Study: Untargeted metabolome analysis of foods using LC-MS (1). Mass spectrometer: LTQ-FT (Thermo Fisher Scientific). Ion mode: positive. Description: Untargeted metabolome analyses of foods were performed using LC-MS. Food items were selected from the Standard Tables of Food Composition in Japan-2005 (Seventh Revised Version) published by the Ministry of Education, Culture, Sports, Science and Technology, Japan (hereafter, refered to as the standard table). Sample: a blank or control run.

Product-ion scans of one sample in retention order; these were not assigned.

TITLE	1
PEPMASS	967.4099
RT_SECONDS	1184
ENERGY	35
Product m/z rel_int
967.0507    100
967.7321    96

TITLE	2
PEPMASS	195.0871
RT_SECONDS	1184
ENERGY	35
Product m/z rel_int
137.9378    100
151.1480    5
153.9359    5
176.8569    10

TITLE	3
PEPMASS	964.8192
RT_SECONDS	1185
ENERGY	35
Product m/z rel_int
465.1406    100

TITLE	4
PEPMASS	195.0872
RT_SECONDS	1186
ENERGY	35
Product m/z rel_int
88.9637     6
115.0731    4
138.0420    100
176.9231    15
179.0571    9

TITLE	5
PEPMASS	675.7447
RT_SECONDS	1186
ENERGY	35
Product m/z rel_int
632.6298    51
646.0497    58
653.1575    100

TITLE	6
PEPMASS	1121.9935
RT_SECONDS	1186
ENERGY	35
Product m/z rel_int
778.0277    6
779.1205    5
877.9758    6
878.9774    7
890.0479    32
891.0634    7
990.0858    100
990.8472    12

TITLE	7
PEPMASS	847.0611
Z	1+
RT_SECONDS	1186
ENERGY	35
Product m/z rel_int
846.7502    100

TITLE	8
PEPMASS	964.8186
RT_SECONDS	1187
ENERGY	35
Product m/z rel_int
532.5133    14
828.7917    100
885.1015    83

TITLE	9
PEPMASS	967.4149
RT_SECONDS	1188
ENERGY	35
Product m/z rel_int
406.2031    7
935.1265    100
949.8784    42

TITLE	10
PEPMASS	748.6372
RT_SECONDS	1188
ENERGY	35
Product m/z rel_int
500.9105    14
508.9064    22
615.8244    78
624.2297    12
704.3968    19
720.5748    26
723.3746    16
724.9368    100
730.6481    65
732.8700    31
739.4938    56

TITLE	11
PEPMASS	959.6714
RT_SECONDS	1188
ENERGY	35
Product m/z rel_int
301.6803    48
381.4257    52
575.9246    84
641.4891    73
916.6324    100

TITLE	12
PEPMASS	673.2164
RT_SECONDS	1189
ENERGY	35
Product m/z rel_int
598.7189    24
650.3759    100

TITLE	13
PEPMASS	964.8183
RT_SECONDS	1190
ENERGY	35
Product m/z rel_int
639.1187    100
721.9046    38
946.7532    23
957.6445    81

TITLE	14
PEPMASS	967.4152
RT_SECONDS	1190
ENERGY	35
Product m/z rel_int
457.3947    31
493.9647    24
919.1423    88
924.8484    100
953.3568    32

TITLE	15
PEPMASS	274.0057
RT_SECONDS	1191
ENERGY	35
Product m/z rel_int
94.9441     14
125.8415    8
134.8638    25
148.0179    21
171.0381    5
175.0730    16
177.0862    14
179.0979    7
185.2172    6
189.1916    8
199.2286    10
203.0351    7
213.1554    12
214.2324    11
217.2706    10
229.1886    16
229.8893    33
231.0958    23
237.2212    7
255.1544    48
256.0351    100
257.1471    13

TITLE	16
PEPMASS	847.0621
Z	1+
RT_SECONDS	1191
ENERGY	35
Product m/z rel_int
540.0975    20
542.0717    67
567.1733    51
702.7225    57
789.3270    100

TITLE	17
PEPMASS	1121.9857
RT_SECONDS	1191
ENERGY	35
Product m/z rel_int
381.1464    6
423.3428    11
554.6942    12
678.2350    22
778.1804    8
790.1222    15
878.0729    18
890.0616    18
990.1797    100
991.0122    14

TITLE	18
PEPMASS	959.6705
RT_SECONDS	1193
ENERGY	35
Product m/z rel_int
324.5618    54
901.5682    100
917.2592    32

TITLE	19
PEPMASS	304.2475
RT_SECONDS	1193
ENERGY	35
Product m/z rel_int
157.1548    9
169.0836    7
199.0795    6
203.9040    9
218.9159    17
255.0306    5
258.1620    6
259.0569    25
262.9637    100
263.9097    46
269.1236    7
280.9588    10
282.7548    6
287.2632    6
295.0580    13

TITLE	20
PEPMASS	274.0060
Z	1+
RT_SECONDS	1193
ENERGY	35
Product m/z rel_int
133.1424    44
134.8225    100
147.9843    32
150.1428    16
174.1190    27
183.9089    21
188.9739    6
201.0705    16
217.2515    52
229.9882    5
232.8793    41
246.1984    16

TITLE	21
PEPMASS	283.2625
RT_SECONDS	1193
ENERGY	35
Product m/z rel_int
99.0314     6
121.9352    4
133.1492    5
181.0604    22
185.2151    7
213.1381    21
223.1715    12
237.9236    8
241.2663    42
247.1917    59
255.2144    23
265.2760    100
268.3221    22

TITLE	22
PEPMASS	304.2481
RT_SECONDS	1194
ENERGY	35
Product m/z rel_int
241.0742    5
258.7897    4
262.8707    44
263.7881    11
280.8324    11
283.8085    4
285.8495    9
286.8125    100

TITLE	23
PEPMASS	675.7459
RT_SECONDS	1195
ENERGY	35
Product m/z rel_int
629.0281    100

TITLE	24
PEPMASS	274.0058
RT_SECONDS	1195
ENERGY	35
Product m/z rel_int
122.9334    14
149.0276    30
149.9980    16
158.9307    29
163.8074    7
186.1897    24
190.0563    24
191.2251    17
211.2230    28
211.9337    33
213.1130    24
217.2148    100
224.8703    20
227.9209    14
231.0100    17
232.0320    17
233.0942    30
246.8798    12
251.1048    22
256.1919    42
256.9349    40

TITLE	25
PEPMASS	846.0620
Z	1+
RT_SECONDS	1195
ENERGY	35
Product m/z rel_int
761.0113    9
816.4749    100

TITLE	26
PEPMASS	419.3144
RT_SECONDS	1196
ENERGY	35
Product m/z rel_int
149.0539    19
274.9995    9
293.0740    7
326.9824    5
373.1032    10
378.2074    100
379.2531    7
396.2857    7
402.4378    10

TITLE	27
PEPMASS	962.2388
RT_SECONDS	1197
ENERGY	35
Product m/z rel_int
862.3109    64
926.3726    100

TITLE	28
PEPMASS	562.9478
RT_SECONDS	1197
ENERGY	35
Product m/z rel_int
160.8282    63
544.1811    100

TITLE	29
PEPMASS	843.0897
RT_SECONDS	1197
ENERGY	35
Product m/z rel_int
546.9186    100
758.6661    25
811.9821    9
826.0392    12

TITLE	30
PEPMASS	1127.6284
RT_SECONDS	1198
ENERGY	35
Product m/z rel_int
670.7778    22
802.7535    100
1088.0822   29

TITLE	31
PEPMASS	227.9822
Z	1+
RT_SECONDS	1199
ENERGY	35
Product m/z rel_int
186.9399    100

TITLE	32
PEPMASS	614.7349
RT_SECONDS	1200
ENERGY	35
Product m/z rel_int
186.1673    15
286.5966    100
425.2484    21
573.9069    23

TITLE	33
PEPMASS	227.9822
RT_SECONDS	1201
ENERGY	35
Product m/z rel_int
186.9408    100

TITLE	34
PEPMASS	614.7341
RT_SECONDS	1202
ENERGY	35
Product m/z rel_int
540.5139    36
560.2530    47
564.3873    100
567.2151    31
567.9440    43
570.5703    63
585.6141    34
593.9059    47
596.1132    29

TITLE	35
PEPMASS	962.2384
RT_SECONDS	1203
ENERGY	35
Product m/z rel_int
923.6050    100

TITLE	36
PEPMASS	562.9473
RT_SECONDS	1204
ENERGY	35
Product m/z rel_int
444.9756    17
468.1262    48
482.0712    14
521.5837    43
525.2651    100
526.6763    40
533.6874    81
544.1132    13

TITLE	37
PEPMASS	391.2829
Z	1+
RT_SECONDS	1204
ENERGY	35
Product m/z rel_int
148.9799    45
149.9840    100
164.9289    11
166.8524    98
167.7944    8
199.0774    8
259.1998    14
260.0780    8
261.2108    23
261.9659    6
278.1446    10
279.1180    43
280.0487    96
321.3340    4
346.0689    5
347.1154    9
350.8170    7
362.9877    6
371.4159    42
375.3156    5

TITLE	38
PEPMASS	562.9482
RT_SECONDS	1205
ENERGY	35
Product m/z rel_int
176.2118    7
316.7210    15
502.8716    25
516.3278    14
528.5527    69
544.8354    15
548.2725    100

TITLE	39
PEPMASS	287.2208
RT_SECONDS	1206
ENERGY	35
Product m/z rel_int
124.0467    7
135.0938    9
147.0790    22
160.9286    12
162.9860    11
171.0716    9
174.9838    35
176.0079    14
181.8697    19
185.1792    6
186.9576    20
188.2253    9
189.1594    7
198.8925    28
217.1594    10
223.1023    23
225.1266    21
227.2338    9
243.1052    6
246.0979    11
251.2763    10
267.3127    32
269.2437    100
270.9278    17
273.2985    16
278.0743    26

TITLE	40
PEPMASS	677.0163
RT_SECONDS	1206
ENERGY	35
Product m/z rel_int
451.9922    5
579.7443    10
589.8871    26
597.0048    27
631.7476    12
638.9256    42
658.3649    100

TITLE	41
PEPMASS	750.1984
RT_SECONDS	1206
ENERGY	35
Product m/z rel_int
300.8494    27
375.0176    8
635.7081    21
708.7158    42
713.4770    19
731.6161    100
732.8643    30

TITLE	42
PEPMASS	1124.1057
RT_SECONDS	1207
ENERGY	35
Product m/z rel_int
381.9277    100
1099.9982   67

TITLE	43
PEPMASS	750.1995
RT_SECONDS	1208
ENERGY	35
Product m/z rel_int
678.0400    6
685.9161    19
703.8914    30
710.8971    100

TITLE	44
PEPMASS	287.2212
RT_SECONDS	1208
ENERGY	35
Product m/z rel_int
134.9869    8
151.1538    6
152.8643    5
163.0429    13
175.0570    10
198.9781    11
201.0191    4
222.9074    27
224.9064    7
228.9505    6
242.2638    9
243.2416    13
245.8346    16
258.1528    9
269.1376    100
270.1995    11
270.9239    19

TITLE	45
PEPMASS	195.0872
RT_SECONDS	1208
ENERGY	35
Product m/z rel_int
133.0468    5
137.9614    100
177.0589    10

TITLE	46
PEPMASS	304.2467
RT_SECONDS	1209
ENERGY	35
Product m/z rel_int
107.0620    6
156.0278    15
258.0308    9
259.0035    14
262.9556    81
263.7666    48
268.3318    5
280.7563    21
281.8050    13
286.2980    100
287.0555    73

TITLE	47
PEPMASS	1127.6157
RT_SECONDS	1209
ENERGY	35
Product m/z rel_int
486.9818    11
491.8863    18
682.0269    17
938.1776    100

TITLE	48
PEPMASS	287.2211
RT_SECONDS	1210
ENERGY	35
Product m/z rel_int
121.0334    4
148.9691    8
175.0011    7
176.9880    16
187.2039    10
199.1013    4
209.2435    5
225.0871    5
227.2197    10
241.1307    6
243.0288    9
245.9097    6
254.9699    6
259.2872    10
266.0347    7
269.0670    100
270.0606    9
270.8115    5

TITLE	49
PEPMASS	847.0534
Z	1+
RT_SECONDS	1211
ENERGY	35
Product m/z rel_int
365.2380    57
448.3864    20
609.6234    100
786.8331    16
789.1312    58

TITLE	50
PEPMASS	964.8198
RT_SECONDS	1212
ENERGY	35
Product m/z rel_int
814.2861    18
815.9903    19
940.8940    100

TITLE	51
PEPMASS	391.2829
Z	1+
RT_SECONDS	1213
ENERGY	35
Product m/z rel_int
148.9352    100
149.9420    59
166.8481    80
168.0809    39
259.9579    23
261.1915    36
261.9329    5
279.1336    61
280.1591    78
347.2697    6
356.9611    9
368.6505    15
374.4246    13
